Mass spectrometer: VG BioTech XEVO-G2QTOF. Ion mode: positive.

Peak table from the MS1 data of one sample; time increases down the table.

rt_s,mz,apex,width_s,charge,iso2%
166,720.678,1.7e2,12,-,-
166,745.155,1.5e2,9,-,-
166,754.263,1.5e2,13,-,-
166,441.145,1.2e2,9,-,-
167,155.071,2.4e2,7,-,-
167,353.137,1.8e2,7,-,-
167,734.656,1.7e2,10,-,-
167,196.097,1.6e2,6,-,-
167,533.124,1.1e2,12,-,-
168,207.067,3.5e2,10,-,-
168,386.600,3.0e2,11,-,-
168,537.167,2.4e2,11,-,-
168,488.126,1.9e2,10,-,-
168,889.232,1.7e2,9,-,-
168,154.988,1.5e2,14,-,-
169,443.225,4.5e2,10,-,-
169,139.040,3.2e2,13,-,-
169,747.137,2.7e2,14,-,-
169,500.144,2.3e2,10,-,-
169,469.112,1.9e2,8,-,-
169,345.134,1.4e2,12,-,-
169,209.118,1.2e2,7,-,-
170,448.112,3.9e2,13,-,-
170,382.060,3.5e2,11,2,-
170,353.088,3.2e2,7,-,-
170,706.167,2.6e2,12,-,-
170,157.050,2.5e2,16,-,-
170,175.060,2.4e2,8,-,-
170,689.192,1.9e2,8,-,-
170,1413.373,1.6e2,8,1,-
170,762.089,1.2e2,14,-,-
170,121.064,1.2e2,4,-,-
171,689.173,3.9e2,13,-,-
171,1416.394,3.1e2,7,-,-
171,158.956,1.3e2,13,-,-
171,89.505,1.3e2,20,-,-
174,561.165,1.7e2,6,-,-
174,151.076,1.6e2,16,-,-
174,339.108,1.2e2,21,-,-
175,153.056,2.3e2,9,-,-
